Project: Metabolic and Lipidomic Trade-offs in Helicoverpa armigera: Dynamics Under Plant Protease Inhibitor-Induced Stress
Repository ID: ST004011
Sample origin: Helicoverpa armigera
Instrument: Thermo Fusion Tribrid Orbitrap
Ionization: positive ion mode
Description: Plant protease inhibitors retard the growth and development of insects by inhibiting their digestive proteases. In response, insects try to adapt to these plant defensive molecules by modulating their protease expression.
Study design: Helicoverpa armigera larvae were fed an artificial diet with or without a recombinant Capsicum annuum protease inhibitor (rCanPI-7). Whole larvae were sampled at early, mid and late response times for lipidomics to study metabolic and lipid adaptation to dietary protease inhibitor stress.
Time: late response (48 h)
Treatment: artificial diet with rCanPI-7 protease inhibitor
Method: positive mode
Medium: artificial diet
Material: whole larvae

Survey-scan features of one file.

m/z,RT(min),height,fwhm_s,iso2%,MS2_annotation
482.321,2.19,5.5e6,16,-,
383.288,2.19,5.2e6,14,-,C21H39N2O4+
1013.650,2.19,1.8e6,5,-,
1050.653,2.19,1.8e6,5,-,
520.360,2.22,8.7e6,19,-,
521.362,2.22,2.6e6,17,-,
523.875,2.22,1.5e6,15,-,
520.337,2.25,1.6e9,22,5,
1039.665,2.25,1.3e8,15,20,
521.315,2.25,3.3e6,24,-,
520.327,2.28,2.8e7,21,-,
520.314,2.28,1.1e7,24,-,
520.319,2.28,1.1e7,24,-,
502.326,2.28,5.0e6,19,-,
997.618,2.31,7.2e7,14,18,
520.366,2.31,3.4e6,19,-,
599.315,2.31,1.2e6,24,-,C27H51O12P [M+H]+
478.290,2.33,3.0e8,20,4,
955.572,2.33,2.9e7,14,15,
337.271,2.33,1.4e7,17,-,
520.373,2.33,2.1e6,19,-,
478.268,2.36,1.8e6,12,-,
1001.577,2.36,1.2e6,15,-,
524.294,2.42,6.1e6,22,6,C24H46NO9P [M+H]+
478.269,2.42,1.5e6,22,-,
424.339,2.45,3.3e6,15,-,C25H46NO4+
886.586,2.45,2.8e6,15,15,
500.272,2.45,2.4e6,42,-,
409.303,2.48,6.9e7,14,3,C23H41N2O4+
504.320,2.48,6.5e6,33,5,
487.294,2.48,1.3e6,30,-,
460.279,2.50,1.6e6,26,-,
508.336,2.56,4.6e6,16,4,
950.615,2.56,2.8e6,19,19,
431.285,2.59,2.8e6,25,-,C23H40N2NaO4+
374.360,2.65,3.6e6,14,-,C22H48NO3+
1019.601,2.65,2.6e6,36,18,
849.664,2.65,1.6e6,11,17,
546.352,2.68,1.4e6,21,-,C28H53NO7P+
330.334,2.71,5.9e7,14,2,C20H44NO2+
558.292,2.71,3.6e6,25,6,
542.318,2.74,2.4e7,23,6,
838.552,2.83,2.3e6,13,-,
814.552,2.92,3.6e6,13,10,
496.337,2.95,2.6e8,14,5,C24H51NO7P+
991.666,2.95,4.4e6,11,15,C48H101N2O14P2+
1015.666,2.95,3.1e6,11,20,
534.292,2.95,2.9e6,20,7,
1037.648,2.95,2.0e6,14,-,
973.619,2.95,1.8e6,13,14,
286.308,2.95,1.7e6,16,-,
518.319,2.98,2.0e7,20,-,
1013.648,2.98,4.1e6,13,-,C48H100N2NaO14P2+
496.320,2.98,2.1e6,11,-,
454.290,2.98,2.1e6,16,-,C21H45NO7P+
496.358,2.98,1.4e6,14,-,
356.350,3.07,1.6e7,16,3,
400.339,3.16,4.1e6,13,4,C23H46NO4+
407.285,3.16,2.6e6,9,-,C21H40N2NaO4+
385.303,3.19,1.2e7,14,2,Gln-C16:0; C21H40N2O4 [M+H]+
544.334,3.22,2.9e7,45,5,C26H52NO7P [M+Na]+
560.307,3.22,3.4e6,12,-,
1039.663,3.22,1.8e6,7,-,
1041.680,3.22,1.5e6,11,-,
1065.678,3.25,9.3e6,17,19,
1017.681,3.25,4.7e6,14,18,
522.382,3.25,2.1e6,14,-,
805.006,3.25,2.0e6,11,-,
1066.180,3.25,1.7e6,9,-,
522.352,3.28,9.3e8,17,5,C26H53NO7P+
1043.696,3.28,5.2e7,14,20,C52H105N2O14P2+
504.342,3.28,2.5e6,17,8,
523.331,3.28,1.7e6,17,-,
522.376,3.31,4.1e6,14,-,
522.322,3.31,2.4e6,16,-,
1001.650,3.33,1.6e7,14,18,
1023.632,3.33,2.6e6,28,-,
480.305,3.36,9.4e7,17,4,C23H47NO7P+
522.334,3.36,7.7e6,19,-,
339.287,3.36,5.0e6,17,3,C21H39O3+
959.604,3.36,3.7e6,14,17,
1024.635,3.45,1.5e6,26,-,
426.355,3.51,7.3e6,16,4,CAR 18:1; C25H47NO4 [M+H]+
502.287,3.51,2.1e6,39,5,C23H46NNaO7P+
309.240,3.54,1.1e7,21,2,
277.214,3.54,3.7e6,21,2,C18H29O2+
411.319,3.57,1.4e7,16,3,C23H43N2O4+
433.301,3.57,2.3e6,18,-,
1006.631,3.63,7.3e6,14,19,
485.286,3.66,2.5e7,18,5,C29H41O6+
502.313,3.66,1.9e7,18,8,C29H44NO6+
548.367,3.69,1.0e7,15,5,
1028.613,3.69,3.1e6,16,19,
510.352,3.84,8.1e6,16,5,
507.268,4.08,8.3e6,40,6,
523.242,4.08,4.0e6,33,7,
530.344,4.08,3.3e6,21,11,
377.264,4.35,2.8e6,25,2,
402.391,4.35,2.0e6,14,4,C24H52NO3+
358.366,4.41,3.1e7,16,3,C22H48NO2+
